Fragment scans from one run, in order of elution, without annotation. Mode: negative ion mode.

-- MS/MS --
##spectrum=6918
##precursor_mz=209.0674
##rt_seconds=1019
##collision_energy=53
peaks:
69.465=43
75.169=45
80.216=51
91.991=100
93.983=53
95.485=52
107.408=48
167.928=59
196.479=52
200.305=68

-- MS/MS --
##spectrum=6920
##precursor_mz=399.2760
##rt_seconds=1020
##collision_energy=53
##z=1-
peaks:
58.937=41
91.989=100
91.994=93
130.120=41
241.088=50
303.841=53
354.733=59

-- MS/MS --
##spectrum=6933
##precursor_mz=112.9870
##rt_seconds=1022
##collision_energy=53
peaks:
68.996=100
112.987=4

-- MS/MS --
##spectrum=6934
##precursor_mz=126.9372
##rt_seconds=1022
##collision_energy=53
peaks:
50.817=10
59.541=10
60.490=11
65.337=12
67.311=11
67.532=10
82.947=100

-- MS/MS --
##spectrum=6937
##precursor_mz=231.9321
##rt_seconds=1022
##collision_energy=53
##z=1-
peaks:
61.988=26
77.127=21
82.130=22
85.755=25
93.792=23
99.927=100
226.442=25

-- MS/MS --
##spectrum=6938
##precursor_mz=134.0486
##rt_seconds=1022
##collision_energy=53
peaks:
53.605=16
59.837=17
64.702=19
64.869=19
72.182=20
92.026=23
95.333=20
107.037=64
134.049=100

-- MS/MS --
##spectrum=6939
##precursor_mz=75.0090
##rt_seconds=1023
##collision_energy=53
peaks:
56.511=10
75.009=100

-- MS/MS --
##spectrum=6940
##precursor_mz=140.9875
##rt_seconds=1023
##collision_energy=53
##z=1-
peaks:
54.593=79
63.438=80
68.169=73
78.400=82
79.073=94
88.426=92
91.992=100
133.357=84
135.554=85

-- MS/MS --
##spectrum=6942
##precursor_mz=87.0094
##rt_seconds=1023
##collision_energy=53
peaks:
55.311=77
55.877=66
68.309=87
70.076=89
70.862=79
72.085=84
74.024=89
84.534=100

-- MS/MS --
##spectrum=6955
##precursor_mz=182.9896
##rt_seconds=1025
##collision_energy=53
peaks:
68.996=100
112.987=24

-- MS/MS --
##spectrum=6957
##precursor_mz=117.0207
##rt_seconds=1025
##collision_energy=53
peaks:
71.050=13
73.030=100
91.990=17
117.020=31

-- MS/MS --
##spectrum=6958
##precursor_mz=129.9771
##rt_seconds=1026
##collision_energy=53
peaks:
61.988=100
74.907=5
78.358=5
108.165=5
108.754=7
117.128=6
122.558=5

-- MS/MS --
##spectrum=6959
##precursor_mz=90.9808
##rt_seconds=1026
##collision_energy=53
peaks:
58.404=76
58.982=83
66.730=100

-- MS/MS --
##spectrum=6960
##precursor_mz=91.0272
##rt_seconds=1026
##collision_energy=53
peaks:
51.894=97
52.060=94
55.027=96
73.880=100
75.955=94

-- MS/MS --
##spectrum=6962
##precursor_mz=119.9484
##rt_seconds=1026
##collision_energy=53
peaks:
61.988=100
87.116=13
97.619=11
98.206=11

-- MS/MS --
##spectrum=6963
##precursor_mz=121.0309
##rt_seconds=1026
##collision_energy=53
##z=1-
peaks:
57.416=43
62.602=38
66.330=39
79.629=40
91.992=52
99.272=45
104.379=43
121.031=100

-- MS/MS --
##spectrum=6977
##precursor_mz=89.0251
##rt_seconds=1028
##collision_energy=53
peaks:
51.109=2
54.222=1
71.014=2
89.025=100

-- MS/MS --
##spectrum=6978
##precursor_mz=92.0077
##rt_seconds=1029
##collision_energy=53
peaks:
55.472=100
55.808=93
61.399=84
72.483=97

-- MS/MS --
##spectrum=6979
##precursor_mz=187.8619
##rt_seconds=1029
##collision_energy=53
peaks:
61.988=100
91.925=7
91.989=13
91.994=9
97.897=7
141.869=62
159.880=39

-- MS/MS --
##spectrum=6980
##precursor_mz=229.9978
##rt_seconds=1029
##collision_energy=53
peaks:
68.996=100
69.999=44
70.031=8
91.991=14
112.988=11
113.990=14

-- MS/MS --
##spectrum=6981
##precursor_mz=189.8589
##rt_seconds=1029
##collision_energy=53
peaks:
61.988=100
91.991=14
93.965=15
122.931=11
143.866=72
155.936=13
161.877=47

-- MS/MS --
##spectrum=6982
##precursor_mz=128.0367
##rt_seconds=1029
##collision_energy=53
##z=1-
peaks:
53.672=19
56.862=18
81.049=21
84.944=100

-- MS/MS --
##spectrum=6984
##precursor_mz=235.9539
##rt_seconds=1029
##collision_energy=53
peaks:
54.992=5
61.988=100
91.115=5
91.989=11
99.125=7
110.845=6
150.152=6

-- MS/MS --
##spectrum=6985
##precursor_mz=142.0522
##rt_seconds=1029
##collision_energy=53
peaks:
59.017=74
66.436=83
90.217=83
90.579=77
93.758=80
95.837=98
103.826=100

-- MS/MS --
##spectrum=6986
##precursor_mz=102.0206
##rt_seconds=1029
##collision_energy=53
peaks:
53.523=85
55.993=81
66.497=91
71.542=100

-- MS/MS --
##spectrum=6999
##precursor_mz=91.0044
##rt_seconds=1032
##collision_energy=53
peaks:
51.312=99
52.672=77
62.157=87
64.336=100

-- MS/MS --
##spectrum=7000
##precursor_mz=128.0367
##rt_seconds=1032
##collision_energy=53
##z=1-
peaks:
56.070=6
59.904=6
92.013=7
128.037=100

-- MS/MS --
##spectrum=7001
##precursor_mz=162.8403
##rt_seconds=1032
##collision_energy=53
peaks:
52.929=14
61.988=39
75.980=15
91.992=25
154.918=20
162.841=100

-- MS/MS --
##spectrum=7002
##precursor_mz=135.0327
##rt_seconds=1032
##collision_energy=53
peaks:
65.015=45
66.010=17
89.025=42
91.992=11
92.026=100
135.033=83

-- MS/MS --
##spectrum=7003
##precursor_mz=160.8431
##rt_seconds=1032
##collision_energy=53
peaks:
57.150=19
69.337=19
77.073=19
80.426=17
82.732=17
150.048=21
151.741=24
160.844=100

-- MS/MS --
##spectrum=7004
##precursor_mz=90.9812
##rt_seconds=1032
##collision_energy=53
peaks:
86.603=100

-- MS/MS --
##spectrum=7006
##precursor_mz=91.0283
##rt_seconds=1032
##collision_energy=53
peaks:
54.619=76
58.402=83
68.001=82
77.552=84
80.383=100

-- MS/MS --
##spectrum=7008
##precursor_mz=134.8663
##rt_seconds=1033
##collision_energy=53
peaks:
65.015=53
66.010=15
76.945=11
89.025=41
91.945=11
91.991=13
92.026=100
134.867=62

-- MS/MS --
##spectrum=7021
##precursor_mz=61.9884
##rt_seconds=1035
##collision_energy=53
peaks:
61.988=100

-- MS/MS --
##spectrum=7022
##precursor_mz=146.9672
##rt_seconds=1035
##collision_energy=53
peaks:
61.988=100

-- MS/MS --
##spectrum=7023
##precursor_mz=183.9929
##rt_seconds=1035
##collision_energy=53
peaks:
68.996=100
69.999=71
113.990=19
129.848=11
135.173=10

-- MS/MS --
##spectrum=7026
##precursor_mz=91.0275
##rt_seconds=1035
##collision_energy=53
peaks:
65.657=81
71.328=84
72.789=79
77.512=88
78.996=78
86.709=100

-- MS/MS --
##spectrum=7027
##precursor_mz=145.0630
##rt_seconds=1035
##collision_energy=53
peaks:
51.070=66
70.025=73
83.051=80
122.939=100

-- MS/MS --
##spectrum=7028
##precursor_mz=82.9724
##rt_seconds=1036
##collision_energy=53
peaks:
61.872=88
64.746=87
65.657=94
80.357=100

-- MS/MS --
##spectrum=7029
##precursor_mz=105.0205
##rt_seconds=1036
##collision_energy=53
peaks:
50.742=7
53.755=7
55.268=7
55.271=8
59.014=100
69.882=8

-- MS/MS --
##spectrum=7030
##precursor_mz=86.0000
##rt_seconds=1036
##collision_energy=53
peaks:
55.020=30
60.412=28
79.918=35
82.647=29
86.001=100

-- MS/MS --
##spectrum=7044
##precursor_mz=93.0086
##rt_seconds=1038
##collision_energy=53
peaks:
73.467=100

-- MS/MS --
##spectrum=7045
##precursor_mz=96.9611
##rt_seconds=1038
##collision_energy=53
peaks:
55.942=5
56.035=6
65.033=5
78.960=28
79.958=34
91.991=8
96.961=100

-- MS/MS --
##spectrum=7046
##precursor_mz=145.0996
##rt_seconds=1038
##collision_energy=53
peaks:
53.099=71
59.199=65
61.201=100
74.199=75
81.712=83
99.414=96
104.772=82
112.959=77

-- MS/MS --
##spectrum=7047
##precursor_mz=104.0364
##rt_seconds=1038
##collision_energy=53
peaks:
51.772=38
68.749=43
72.009=61
74.025=100
104.036=69

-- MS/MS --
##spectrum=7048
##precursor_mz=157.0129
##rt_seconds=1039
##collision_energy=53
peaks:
55.650=80
55.778=66
59.903=81
81.085=80
89.025=100
90.210=86
124.516=96

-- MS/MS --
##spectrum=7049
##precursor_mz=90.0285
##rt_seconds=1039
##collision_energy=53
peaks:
52.398=57
57.544=52
57.924=56
64.730=71
90.029=100

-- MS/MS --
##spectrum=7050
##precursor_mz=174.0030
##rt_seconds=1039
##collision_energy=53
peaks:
61.988=100
84.992=15
91.991=25
128.037=22

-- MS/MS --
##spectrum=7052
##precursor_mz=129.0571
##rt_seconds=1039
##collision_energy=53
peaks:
60.985=24
74.075=27
84.944=100
110.938=29
125.132=29

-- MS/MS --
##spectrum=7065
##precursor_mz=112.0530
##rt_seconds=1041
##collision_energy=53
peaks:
55.401=5
67.256=5
70.038=5
91.989=5
100.826=6
106.811=5
112.053=100

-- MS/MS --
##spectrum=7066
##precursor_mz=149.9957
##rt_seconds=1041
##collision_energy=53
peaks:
91.991=70
128.885=64
133.052=62
149.996=100

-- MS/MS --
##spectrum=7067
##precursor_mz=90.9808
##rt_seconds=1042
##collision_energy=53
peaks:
50.351=79
56.227=100

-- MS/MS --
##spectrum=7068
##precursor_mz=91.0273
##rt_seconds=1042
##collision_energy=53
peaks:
58.660=89
59.949=85
61.246=87
61.292=82
73.747=100

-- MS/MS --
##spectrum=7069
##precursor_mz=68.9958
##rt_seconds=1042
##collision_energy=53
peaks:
50.782=94
53.343=84
54.109=100

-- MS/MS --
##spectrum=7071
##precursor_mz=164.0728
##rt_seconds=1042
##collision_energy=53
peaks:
54.653=65
72.370=64
75.334=72
87.212=78
91.993=100
102.509=64

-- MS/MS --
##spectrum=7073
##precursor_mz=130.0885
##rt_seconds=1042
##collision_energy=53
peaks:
51.256=4
61.988=100
91.991=8
108.241=5

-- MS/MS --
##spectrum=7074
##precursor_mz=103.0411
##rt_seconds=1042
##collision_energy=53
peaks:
57.117=64
59.014=100
75.528=65
99.310=71
103.041=92

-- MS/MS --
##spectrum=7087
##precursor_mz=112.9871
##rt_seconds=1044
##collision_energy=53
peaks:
68.996=100
91.992=3
112.987=3

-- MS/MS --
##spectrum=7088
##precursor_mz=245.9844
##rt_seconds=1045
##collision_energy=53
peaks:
61.988=100
68.996=3

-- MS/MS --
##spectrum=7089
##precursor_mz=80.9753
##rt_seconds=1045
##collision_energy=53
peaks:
52.661=77
55.436=83
73.090=100

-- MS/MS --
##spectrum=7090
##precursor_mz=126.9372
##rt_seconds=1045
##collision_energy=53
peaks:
51.174=13
55.846=12
57.116=13
61.400=12
79.993=13
82.947=100
93.115=18
93.846=12
96.636=17
113.484=17

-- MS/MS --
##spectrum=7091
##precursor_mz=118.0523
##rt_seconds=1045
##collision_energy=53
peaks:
64.040=31
72.009=65
74.025=100
91.988=68
91.994=91
118.052=39

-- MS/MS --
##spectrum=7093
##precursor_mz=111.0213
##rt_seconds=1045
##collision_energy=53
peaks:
51.458=28
68.876=33
77.730=37
78.960=47
90.976=31
96.649=34
98.683=38
103.843=35
111.022=100

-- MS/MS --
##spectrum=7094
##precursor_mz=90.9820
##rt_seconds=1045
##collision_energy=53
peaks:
87.509=100

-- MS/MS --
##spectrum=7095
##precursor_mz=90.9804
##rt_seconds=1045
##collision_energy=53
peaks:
52.952=79
54.154=100

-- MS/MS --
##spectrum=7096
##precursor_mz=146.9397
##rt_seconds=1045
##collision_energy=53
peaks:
61.988=100

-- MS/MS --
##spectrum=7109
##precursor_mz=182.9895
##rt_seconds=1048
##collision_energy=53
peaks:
68.996=100
112.987=24

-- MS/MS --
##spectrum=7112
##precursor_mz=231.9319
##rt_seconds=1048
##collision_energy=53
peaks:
61.988=63
91.991=33
99.927=100
223.974=31

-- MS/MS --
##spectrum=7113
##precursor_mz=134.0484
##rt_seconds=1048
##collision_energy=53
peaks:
57.958=21
65.020=18
92.026=22
107.037=47
111.009=17
111.078=20
134.049=100

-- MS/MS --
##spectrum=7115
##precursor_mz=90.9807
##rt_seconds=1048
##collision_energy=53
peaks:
50.325=76
60.571=86
70.521=91
71.580=86
73.432=100

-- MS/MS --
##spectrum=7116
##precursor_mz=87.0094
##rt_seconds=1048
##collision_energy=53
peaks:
62.981=100
68.350=80
71.362=84
79.948=96

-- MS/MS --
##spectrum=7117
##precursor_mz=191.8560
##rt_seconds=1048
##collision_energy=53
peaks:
61.988=100
85.113=18
91.994=18
145.863=42
163.874=23
170.003=20

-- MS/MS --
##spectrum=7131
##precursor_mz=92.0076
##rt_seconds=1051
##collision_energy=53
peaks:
53.812=82
62.965=82
83.037=100
86.778=87

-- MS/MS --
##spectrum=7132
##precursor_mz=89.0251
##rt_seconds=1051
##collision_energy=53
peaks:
52.329=2
57.603=2
71.014=2
87.010=3
89.025=100

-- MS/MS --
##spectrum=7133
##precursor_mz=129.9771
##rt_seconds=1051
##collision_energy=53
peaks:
52.821=3
54.582=3
61.988=100
76.469=4
86.820=4
88.041=4
91.993=5
103.751=4

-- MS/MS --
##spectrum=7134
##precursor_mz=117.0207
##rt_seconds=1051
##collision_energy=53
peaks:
55.037=12
73.030=100
99.010=17
99.927=15
117.021=33

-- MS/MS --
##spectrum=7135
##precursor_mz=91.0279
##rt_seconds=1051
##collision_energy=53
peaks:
61.718=87
71.086=94
74.965=95
79.873=100

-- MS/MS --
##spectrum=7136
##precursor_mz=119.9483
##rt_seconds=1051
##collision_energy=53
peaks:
51.835=9
53.374=8
61.988=100
91.993=19

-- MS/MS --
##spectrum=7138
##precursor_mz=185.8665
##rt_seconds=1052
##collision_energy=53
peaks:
61.988=100
91.992=55
118.898=30
119.973=36

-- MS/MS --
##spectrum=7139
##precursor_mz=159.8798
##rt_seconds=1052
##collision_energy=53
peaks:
51.060=17
61.988=100
110.084=25
129.850=24
141.869=36
154.907=20

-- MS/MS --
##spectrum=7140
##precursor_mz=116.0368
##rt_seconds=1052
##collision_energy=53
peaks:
83.294=85
86.704=98
106.659=100

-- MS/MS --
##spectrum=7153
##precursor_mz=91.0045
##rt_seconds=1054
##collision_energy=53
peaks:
56.468=80
78.842=93
79.905=100
88.803=83

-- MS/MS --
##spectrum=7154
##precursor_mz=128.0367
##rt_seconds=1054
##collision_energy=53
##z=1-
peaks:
56.014=5
91.677=7
91.989=10
128.037=100

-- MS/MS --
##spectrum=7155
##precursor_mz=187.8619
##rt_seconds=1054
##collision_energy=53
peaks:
60.065=2
61.988=100
91.992=3
111.927=3
141.869=57
148.989=3
159.880=40
187.862=6

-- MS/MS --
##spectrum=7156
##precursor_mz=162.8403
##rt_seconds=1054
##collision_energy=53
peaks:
61.988=19
71.086=12
91.993=21
162.841=100

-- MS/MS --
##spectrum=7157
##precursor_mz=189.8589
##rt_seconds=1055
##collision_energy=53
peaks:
54.954=4
61.988=100
91.990=8
100.902=5
143.867=61
161.877=37
164.144=5
189.858=8

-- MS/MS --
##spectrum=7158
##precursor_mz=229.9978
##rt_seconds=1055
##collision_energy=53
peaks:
68.996=100
69.999=33
113.991=12
176.820=8
183.993=10

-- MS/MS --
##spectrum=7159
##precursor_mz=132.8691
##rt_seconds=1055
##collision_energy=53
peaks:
68.996=64
71.014=59
72.993=19
115.005=40
125.008=21
132.869=100

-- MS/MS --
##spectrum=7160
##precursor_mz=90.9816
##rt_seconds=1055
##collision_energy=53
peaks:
55.687=86
61.247=91
67.613=100

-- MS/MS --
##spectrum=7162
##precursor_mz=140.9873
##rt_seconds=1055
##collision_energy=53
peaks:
50.941=88
61.066=100
114.991=95
129.980=98

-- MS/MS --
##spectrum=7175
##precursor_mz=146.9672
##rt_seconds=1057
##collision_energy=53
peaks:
61.988=100

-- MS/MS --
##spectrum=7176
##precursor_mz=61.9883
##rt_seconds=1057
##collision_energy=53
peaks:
61.988=100

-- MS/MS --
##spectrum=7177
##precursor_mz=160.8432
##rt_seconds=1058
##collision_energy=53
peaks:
51.124=8
90.622=8
91.274=8
91.991=19
118.343=8
119.299=9
122.317=10
132.706=8
145.598=9
160.843=100

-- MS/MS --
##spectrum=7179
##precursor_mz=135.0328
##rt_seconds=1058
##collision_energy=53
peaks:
52.998=7
65.015=65
66.010=25
89.025=37
92.026=100
135.033=72

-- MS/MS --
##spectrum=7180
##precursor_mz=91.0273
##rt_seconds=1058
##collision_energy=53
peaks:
69.823=78
80.022=100
81.020=87
81.157=74
86.320=87
86.326=84
86.360=94

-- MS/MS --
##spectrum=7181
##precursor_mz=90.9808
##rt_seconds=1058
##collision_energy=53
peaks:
55.449=77
63.109=92
73.725=97
80.051=100

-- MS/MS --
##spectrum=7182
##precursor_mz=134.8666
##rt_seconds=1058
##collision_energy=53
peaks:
50.001=9
65.015=33
66.010=16
89.025=23
91.991=18
92.026=100
95.933=10
99.859=10
134.867=56

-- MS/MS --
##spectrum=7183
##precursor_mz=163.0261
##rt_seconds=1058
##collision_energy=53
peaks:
61.988=100
74.953=46
76.909=46
91.993=93
112.991=47
123.133=56

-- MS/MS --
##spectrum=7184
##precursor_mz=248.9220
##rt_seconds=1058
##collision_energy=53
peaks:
65.036=35
91.991=100
99.927=46
102.841=34
147.760=35

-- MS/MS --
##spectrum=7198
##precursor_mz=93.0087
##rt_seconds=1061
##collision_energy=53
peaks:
51.403=79
64.006=71
67.621=100
70.860=71
93.010=90

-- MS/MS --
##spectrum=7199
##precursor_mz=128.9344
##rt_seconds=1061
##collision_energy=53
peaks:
66.280=22
71.673=25
74.963=24
84.944=100
91.991=35
106.672=27
114.719=24
116.355=25
121.361=25

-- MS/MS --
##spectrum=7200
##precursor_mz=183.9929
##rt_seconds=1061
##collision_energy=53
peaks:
68.996=100
69.999=47
79.052=11
91.989=13
111.009=12
113.990=13
165.871=11

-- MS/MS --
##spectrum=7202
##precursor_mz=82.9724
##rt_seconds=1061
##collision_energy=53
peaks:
52.728=100
62.579=89
76.235=88

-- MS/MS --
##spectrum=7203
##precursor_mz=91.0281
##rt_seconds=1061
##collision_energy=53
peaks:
75.466=95
88.131=100

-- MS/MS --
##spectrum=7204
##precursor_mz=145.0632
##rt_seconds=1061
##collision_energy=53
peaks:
79.046=81
79.051=68
80.046=72
96.126=100

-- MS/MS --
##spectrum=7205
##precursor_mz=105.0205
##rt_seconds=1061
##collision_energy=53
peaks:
53.614=17
59.014=100
91.989=32
96.403=21
98.945=22

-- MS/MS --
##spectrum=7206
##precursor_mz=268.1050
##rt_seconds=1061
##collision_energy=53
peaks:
51.776=43
63.426=42
64.871=40
71.500=51
91.992=100
104.240=48

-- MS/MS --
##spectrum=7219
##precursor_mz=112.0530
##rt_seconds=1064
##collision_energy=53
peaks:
53.816=3
86.216=4
86.719=4
91.579=5
112.053=100

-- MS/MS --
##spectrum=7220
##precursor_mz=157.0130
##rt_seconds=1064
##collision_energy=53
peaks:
50.768=61
58.079=54
75.491=59
89.025=100
92.320=67
101.918=74
111.639=56

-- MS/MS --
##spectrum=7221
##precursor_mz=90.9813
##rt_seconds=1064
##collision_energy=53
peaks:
51.678=77
59.023=85
66.818=78
89.149=100

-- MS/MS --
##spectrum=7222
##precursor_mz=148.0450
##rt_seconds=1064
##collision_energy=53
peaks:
91.990=100

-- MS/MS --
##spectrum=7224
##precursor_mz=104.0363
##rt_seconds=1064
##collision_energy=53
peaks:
72.009=78
74.025=83
87.944=56
91.989=100
104.037=74

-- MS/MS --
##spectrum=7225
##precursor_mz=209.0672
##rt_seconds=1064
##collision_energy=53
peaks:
50.142=63
57.067=74
57.142=64
61.988=70
64.394=80
75.694=75
117.561=100
120.018=98

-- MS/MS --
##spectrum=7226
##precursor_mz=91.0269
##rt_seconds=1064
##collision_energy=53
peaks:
61.630=76
66.419=100
74.274=85
79.746=78

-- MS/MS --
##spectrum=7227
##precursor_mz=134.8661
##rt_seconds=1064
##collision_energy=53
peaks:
65.015=42
66.010=20
89.025=31
92.026=100
134.867=67

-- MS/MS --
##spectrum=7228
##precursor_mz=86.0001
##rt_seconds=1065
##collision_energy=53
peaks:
65.738=30
66.562=27
67.590=28
78.059=30
79.446=27
86.000=100

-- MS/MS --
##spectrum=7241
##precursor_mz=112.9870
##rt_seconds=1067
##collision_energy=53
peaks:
68.996=100
112.987=4

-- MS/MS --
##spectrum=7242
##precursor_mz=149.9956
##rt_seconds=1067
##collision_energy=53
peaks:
55.088=78
56.060=96
57.809=86
58.178=79
62.123=94
62.731=83
102.053=89
115.643=100
146.730=97

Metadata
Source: Mus musculus
Mass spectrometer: Thermo Q Exactive Orbitrap
Preparation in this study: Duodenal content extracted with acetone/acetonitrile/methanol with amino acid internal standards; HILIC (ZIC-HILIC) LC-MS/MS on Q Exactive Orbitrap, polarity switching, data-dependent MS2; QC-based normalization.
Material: duodenum intestinal content
Treatment: intracerebroventricular leptin
Time: 4 h after injection
Dose: 3 µg per mouse
Run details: treatment group: Leptin
Dataset: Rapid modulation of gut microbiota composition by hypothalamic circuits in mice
